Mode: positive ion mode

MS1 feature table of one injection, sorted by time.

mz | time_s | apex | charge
635.161 | 239 | 1.5e2 | 1
433.112 | 239 | 1.3e2 | -
369.118 | 239 | 1.1e2 | -
1197.262 | 239 | 7.6e1 | -
338.009 | 239 | 6.6e1 | -
626.215 | 239 | 6.4e1 | -
700.282 | 239 | 1.2e2 | -
432.185 | 239 | 9.8e1 | -
538.196 | 240 | 9.3e1 | -
371.208 | 241 | 1.1e2 | -
227.164 | 241 | 1.1e2 | -
208.143 | 241 | 8.6e1 | -
189.126 | 241 | 6.6e1 | -
173.134 | 241 | 5.9e1 | -
149.096 | 241 | 5.6e1 | -
831.317 | 241 | 5.2e1 | -
442.132 | 241 | 1.2e2 | -
843.327 | 241 | 9.7e1 | -
815.331 | 241 | 6.3e1 | -
813.307 | 242 | 6.2e1 | -
977.386 | 242 | 1.4e2 | 1
424.011 | 242 | 9.7e1 | -
432.267 | 242 | 7.2e1 | -
838.384 | 243 | 4.7e1 | 1
787.231 | 243 | 1.3e2 | -
291.175 | 243 | 8.8e1 | -
369.190 | 244 | 7.3e1 | -
186.959 | 246 | 5.7e1 | -
369.113 | 247 | 5.2e1 | -
361.149 | 248 | 8.5e1 | -
377.118 | 248 | 5.1e1 | -
191.033 | 249 | 7.7e1 | -
425.020 | 249 | 4.6e1 | -
424.010 | 250 | 8.8e1 | -
757.233 | 250 | 5.4e1 | -
325.107 | 251 | 5.1e1 | -
193.049 | 252 | 6.7e1 | -
414.161 | 252 | 8.1e1 | -
162.094 | 253 | 1.6e2 | -
509.178 | 253 | 4.8e1 | -
348.107 | 253 | 4.3e1 | -
162.055 | 256 | 1.3e2 | -
699.176 | 256 | 1.2e2 | -
417.070 | 256 | 8.6e1 | -
345.116 | 256 | 8.3e1 | -
376.045 | 256 | 7.9e1 | -
109.029 | 256 | 5.3e1 | -
670.220 | 256 | 5.0e1 | -
418.065 | 256 | 4.8e1 | -
127.038 | 257 | 1.5e2 | 1
698.169 | 257 | 1.3e2 | -
305.121 | 257 | 5.3e1 | -
449.106 | 258 | 6.7e1 | -
130.008 | 259 | 5.6e1 | -
353.171 | 260 | 6.4e1 | -
186.961 | 260 | 5.8e1 | -
237.194 | 261 | 1.1e2 | -
945.359 | 261 | 4.5e1 | -
741.226 | 261 | 6.4e1 | 1
772.268 | 262 | 4.9e1 | 1
315.133 | 263 | 1.1e2 | -
477.184 | 263 | 7.3e1 | -
111.019 | 265 | 5.7e1 | -
130.066 | 268 | 9.8e1 | -
819.219 | 268 | 8.5e1 | -
506.009 | 268 | 7.0e1 | -
386.128 | 268 | 6.2e1 | -
848.214 | 268 | 5.3e1 | 1
210.080 | 268 | 5.1e1 | -
372.134 | 268 | 5.0e1 | -
421.021 | 268 | 4.9e1 | -
190.071 | 268 | 1.0e2 | -
441.180 | 268 | 9.8e1 | 1
406.046 | 268 | 5.1e1 | -
224.077 | 269 | 5.3e1 | -
174.095 | 269 | 4.6e1 | -
207.141 | 270 | 4.7e1 | -
566.250 | 270 | 4.3e1 | -
440.111 | 272 | 7.6e1 | -
207.137 | 273 | 1.4e2 | 1
141.959 | 273 | 6.7e1 | -
225.150 | 273 | 5.7e1 | -
102.015 | 273 | 4.4e1 | -
632.084 | 276 | 7.3e1 | -
674.110 | 277 | 5.1e1 | -
186.957 | 277 | 6.4e1 | -
961.395 | 278 | 1.4e2 | 1
797.317 | 278 | 5.1e1 | 1
977.399 | 279 | 5.4e1 | -
538.226 | 279 | 7.5e1 | -
311.126 | 280 | 8.5e1 | -
341.141 | 280 | 7.3e1 | -
520.195 | 280 | 5.8e1 | -
158.003 | 281 | 1.0e2 | -
219.100 | 282 | 1.1e2 | -
783.310 | 282 | 1.3e2 | 1
512.204 | 283 | 5.5e1 | -
410.027 | 283 | 4.3e1 | -
374.143 | 284 | 1.2e2 | -
186.959 | 287 | 6.3e1 | -
343.120 | 287 | 6.2e1 | -
355.118 | 288 | 7.0e1 | -
441.135 | 288 | 6.5e1 | -
325.107 | 288 | 7.0e1 | -
128.951 | 290 | 6.9e1 | -
158.001 | 291 | 9.0e1 | -
967.353 | 291 | 5.9e1 | -
186.960 | 291 | 5.3e1 | -
392.044 | 292 | 1.5e2 | -
803.139 | 292 | 7.9e1 | -
1143.221 | 293 | 1.1e2 | -
394.008 | 293 | 7.5e1 | -
1085.159 | 293 | 7.1e1 | -
317.051 | 293 | 5.9e1 | -
719.115 | 293 | 1.6e2 | 1
1414.248 | 293 | 1.5e2 | -
1059.155 | 293 | 1.3e2 | 1
1413.255 | 293 | 9.0e1 | -
373.076 | 293 | 7.6e1 | -
412.008 | 293 | 7.1e1 | -
1378.351 | 293 | 6.0e1 | 1
700.631 | 293 | 5.5e1 | -
1072.187 | 293 | 4.9e1 | -
1086.184 | 293 | 4.7e1 | -
989.212 | 293 | 4.6e1 | -
683.174 | 293 | 4.5e1 | -
870.170 | 293 | 4.4e1 | -
372.122 | 293 | 4.3e1 | -
383.103 | 294 | 1.5e2 | -
1019.233 | 294 | 1.5e2 | -
700.158 | 294 | 1.5e2 | -
1038.266 | 294 | 1.4e2 | 1
503.120 | 294 | 1.2e2 | -
1073.173 | 294 | 1.2e2 | -
1021.252 | 294 | 1.0e2 | 1
393.068 | 294 | 1.0e2 | -
531.110 | 294 | 9.8e1 | -
369.098 | 294 | 9.3e1 | -
331.119 | 294 | 9.3e1 | -
547.142 | 294 | 9.2e1 | -
665.125 | 294 | 8.7e1 | -
663.123 | 294 | 7.9e1 | 1
619.074 | 294 | 7.2e1 | -
1070.184 | 294 | 7.0e1 | -
1084.177 | 294 | 6.7e1 | -
738.096 | 294 | 6.7e1 | -
326.066 | 294 | 6.3e1 | -
1361.337 | 294 | 5.8e1 | -
885.216 | 294 | 5.4e1 | -
383.109 | 294 | 1.6e2 | -
513.094 | 294 | 1.3e2 | -
545.126 | 294 | 1.2e2 | -
809.327 | 294 | 9.9e1 | 1
665.137 | 294 | 9.5e1 | -
1399.233 | 294 | 7.4e1 | 1
655.221 | 294 | 6.0e1 | -
1423.249 | 294 | 5.5e1 | -
1087.180 | 294 | 5.3e1 | -
231.058 | 294 | 4.5e1 | -
730.133 | 294 | 4.3e1 | -
413.016 | 295 | 7.6e1 | -
589.113 | 295 | 4.5e1 | -
356.078 | 295 | 4.4e1 | -
350.007 | 295 | 1.1e2 | -
351.014 | 295 | 6.4e1 | -
229.973 | 296 | 6.4e1 | -
1047.228 | 297 | 5.0e1 | -
335.160 | 297 | 4.5e1 | -
365.044 | 298 | 1.6e2 | 1
372.128 | 298 | 1.0e2 | -
738.088 | 298 | 8.8e1 | -
254.084 | 298 | 7.1e1 | -
355.074 | 298 | 6.4e1 | -
700.186 | 298 | 4.4e1 | -
132.048 | 298 | 4.4e1 | -
889.097 | 298 | 4.2e1 | -
719.103 | 298 | 1.6e2 | -
207.416 | 298 | 1.6e2 | -
207.479 | 298 | 9.7e1 | -
739.094 | 298 | 8.4e1 | -
745.079 | 298 | 6.7e1 | -
323.069 | 298 | 6.3e1 | -
363.067 | 299 | 1.6e2 | -
394.004 | 299 | 8.8e1 | -
396.013 | 299 | 7.5e1 | -
529.031 | 299 | 7.1e1 | -
327.068 | 299 | 7.0e1 | -
633.112 | 299 | 6.3e1 | -
403.002 | 299 | 5.3e1 | -
380.048 | 299 | 4.4e1 | -
733.092 | 300 | 8.2e1 | -
720.111 | 300 | 7.5e1 | -
229.974 | 300 | 5.7e1 | -
341.137 | 303 | 1.0e2 | 1
176.110 | 303 | 8.1e1 | -
501.188 | 303 | 6.6e1 | 1
538.229 | 303 | 6.7e1 | -
182.189 | 304 | 8.9e1 | -
191.036 | 304 | 5.5e1 | -
191.033 | 305 | 5.6e1 | -
102.017 | 305 | 4.9e1 | -
335.058 | 306 | 7.1e1 | -
186.957 | 306 | 6.3e1 | -
209.154 | 307 | 8.0e1 | -
573.272 | 307 | 6.1e1 | -
158.002 | 308 | 9.8e1 | -
133.101 | 308 | 8.5e1 | -
182.081 | 308 | 7.3e1 | -
335.164 | 308 | 4.3e1 | -
718.305 | 311 | 4.5e1 | -
400.143 | 311 | 1.4e2 | -
488.066 | 311 | 7.5e1 | -
422.104 | 311 | 7.0e1 | -
496.103 | 312 | 1.6e2 | -
871.214 | 312 | 1.3e2 | 1
1310.360 | 312 | 9.9e1 | 1
406.130 | 312 | 8.8e1 | 1
951.179 | 312 | 8.3e1 | 1
107.086 | 312 | 8.3e1 | -
981.128 | 312 | 8.0e1 | 1
502.057 | 312 | 7.9e1 | -
416.119 | 312 | 6.9e1 | 1
172.117 | 312 | 6.3e1 | -
863.241 | 312 | 5.8e1 | -
998.157 | 312 | 5.7e1 | -
901.175 | 312 | 5.6e1 | -
869.227 | 312 | 5.3e1 | -
1364.287 | 312 | 5.3e1 | -
1230.406 | 312 | 5.3e1 | -
363.968 | 312 | 4.8e1 | -
496.098 | 312 | 1.6e2 | -
238.094 | 312 | 1.2e2 | -
864.284 | 312 | 9.7e1 | -
658.139 | 312 | 8.2e1 | 1
944.239 | 312 | 8.1e1 | 1
578.181 | 312 | 6.9e1 | -
767.294 | 312 | 6.0e1 | -
156.085 | 312 | 5.1e1 | -
420.059 | 313 | 1.3e2 | -
738.109 | 313 | 1.0e2 | -
944.254 | 313 | 7.8e1 | 1
517.025 | 313 | 5.8e1 | -
866.287 | 313 | 5.3e1 | -
521.023 | 313 | 4.3e1 | -
439.066 | 314 | 8.3e1 | -
783.313 | 318 | 5.9e1 | 1
783.299 | 319 | 5.5e1 | 1
747.326 | 319 | 1.4e2 | 1
335.061 | 319 | 4.3e1 | -
700.272 | 320 | 8.7e1 | -
839.332 | 320 | 1.5e2 | 1
823.340 | 321 | 1.4e2 | 1
701.266 | 321 | 4.3e1 | -
602.295 | 324 | 4.3e1 | -
624.223 | 325 | 7.2e1 | -
557.161 | 325 | 5.8e1 | 1
594.195 | 325 | 4.3e1 | -
440.073 | 325 | 5.4e1 | -
1223.331 | 326 | 4.6e1 | 1
692.105 | 326 | 5.5e1 | -
559.147 | 327 | 5.3e1 | -
631.139 | 327 | 5.3e1 | -
130.967 | 330 | 9.3e1 | -
141.959 | 331 | 7.2e1 | -
871.324 | 332 | 5.8e1 | 1
207.064 | 332 | 5.1e1 | -
186.957 | 333 | 7.7e1 | -
102.013 | 333 | 4.7e1 | -
158.003 | 334 | 1.1e2 | -
130.008 | 337 | 6.4e1 | -
203.129 | 341 | 1.3e2 | -
576.181 | 341 | 1.0e2 | -
204.125 | 341 | 6.7e1 | -
102.014 | 341 | 4.3e1 | -
777.331 | 342 | 6.7e1 | 1
665.280 | 343 | 7.5e1 | -
603.276 | 343 | 5.6e1 | -
646.097 | 344 | 6.9e1 | -
617.144 | 344 | 6.7e1 | -
647.105 | 344 | 5.7e1 | -
615.174 | 344 | 4.6e1 | -
592.178 | 345 | 1.4e2 | 1
441.049 | 345 | 4.6e1 | -
351.106 | 345 | 1.2e2 | -
158.003 | 346 | 9.6e1 | -
809.322 | 346 | 1.2e2 | 1
603.283 | 347 | 5.4e1 | -
309.225 | 347 | 4.9e1 | -
616.315 | 350 | 5.5e1 | -
335.060 | 350 | 4.5e1 | -
502.077 | 352 | 9.2e1 | -
879.281 | 352 | 1.2e2 | -
1243.261 | 352 | 7.4e1 | 1
582.021 | 352 | 7.2e1 | -
380.154 | 352 | 5.6e1 | -
981.203 | 352 | 5.1e1 | -
220.100 | 352 | 4.8e1 | -
1008.157 | 352 | 4.5e1 | -
434.075 | 353 | 1.6e2 | -
672.150 | 353 | 1.3e2 | 1
979.200 | 353 | 1.2e2 | -
972.275 | 353 | 1.2e2 | 1
795.322 | 353 | 1.1e2 | -
1406.326 | 353 | 8.3e1 | 1
170.100 | 353 | 8.2e1 | -
768.140 | 353 | 7.6e1 | -
1017.159 | 353 | 5.6e1 | 1
203.128 | 353 | 4.5e1 | -
592.190 | 353 | 1.5e2 | -
892.310 | 353 | 1.5e2 | 1
1272.449 | 353 | 1.2e2 | 1
186.130 | 353 | 1.2e2 | -
1009.163 | 353 | 1.1e2 | -
420.149 | 353 | 1.0e2 | 1
236.489 | 353 | 1.0e2 | -
121.101 | 353 | 9.7e1 | -
454.084 | 353 | 7.1e1 | -
526.131 | 353 | 6.7e1 | -
897.272 | 353 | 6.5e1 | -
769.147 | 353 | 6.5e1 | -
236.555 | 353 | 5.5e1 | -
1021.164 | 353 | 4.9e1 | -
415.157 | 353 | 4.9e1 | -
913.232 | 353 | 4.9e1 | 1
1405.323 | 353 | 4.7e1 | -
1409.331 | 353 | 4.5e1 | 1
502.084 | 354 | 8.1e1 | -
1432.362 | 354 | 6.8e1 | 1
744.078 | 354 | 6.6e1 | -
220.096 | 354 | 5.4e1 | -
993.187 | 354 | 4.5e1 | -
929.200 | 354 | 7.4e1 | -
1011.166 | 354 | 7.3e1 | 1
796.329 | 354 | 5.0e1 | -
931.203 | 354 | 4.6e1 | 1
533.046 | 355 | 1.0e2 | -
219.108 | 355 | 6.0e1 | -
980.211 | 355 | 5.8e1 | -
928.198 | 355 | 5.2e1 | -
453.077 | 355 | 1.1e2 | -
430.137 | 355 | 9.8e1 | -
525.134 | 355 | 7.7e1 | -
767.140 | 355 | 7.7e1 | -
837.357 | 355 | 6.0e1 | 1
901.257 | 355 | 5.7e1 | -
377.983 | 355 | 5.5e1 | -
474.158 | 356 | 7.3e1 | -
1019.161 | 356 | 4.5e1 | -
420.143 | 357 | 7.9e1 | -
1026.190 | 357 | 5.7e1 | -
540.036 | 357 | 5.5e1 | -
619.281 | 357 | 5.4e1 | -
516.069 | 358 | 6.7e1 | -
369.112 | 358 | 1.2e2 | -
186.956 | 359 | 6.0e1 | -
610.214 | 362 | 8.1e1 | 1
369.116 | 363 | 1.6e2 | 1
149.953 | 363 | 4.5e1 | -
207.066 | 363 | 5.3e1 | -
102.013 | 366 | 4.5e1 | -
111.983 | 368 | 4.7e1 | -
128.951 | 369 | 7.5e1 | -
154.987 | 379 | 4.6e1 | -
677.282 | 379 | 5.0e1 | -
186.958 | 380 | 8.0e1 | -
576.178 | 380 | 5.6e1 | -
113.964 | 381 | 1.2e2 | -
111.984 | 388 | 4.3e1 | -
149.954 | 391 | 5.5e1 | -
102.013 | 391 | 5.1e1 | -
454.192 | 400 | 6.7e1 | 1
490.082 | 401 | 4.6e1 | -
317.053 | 401 | 5.9e1 | 1
149.955 | 401 | 5.9e1 | -
130.967 | 408 | 1.1e2 | -
149.956 | 409 | 6.0e1 | -
186.958 | 414 | 8.7e1 | -
154.989 | 414 | 5.4e1 | -
149.955 | 417 | 5.7e1 | -
158.003 | 425 | 1.1e2 | -
141.960 | 429 | 6.9e1 | -
102.014 | 430 | 4.7e1 | -
154.990 | 431 | 4.6e1 | -
111.983 | 444 | 4.4e1 | -
112.016 | 447 | 6.3e1 | -
154.990 | 450 | 4.4e1 | -
186.958 | 453 | 9.9e1 | -
128.952 | 458 | 9.1e1 | -
154.990 | 468 | 4.7e1 | -
130.008 | 473 | 7.9e1 | -
335.060 | 477 | 8.4e1 | -
518.110 | 478 | 8.8e1 | 1
482.222 | 479 | 1.5e2 | -
317.050 | 479 | 7.9e1 | -
127.040 | 479 | 4.4e1 | -
111.984 | 483 | 5.0e1 | -
317.049 | 486 | 6.1e1 | -
228.194 | 492 | 6.4e1 | -
228.197 | 495 | 5.2e1 | -
661.253 | 495 | 5.0e1 | -
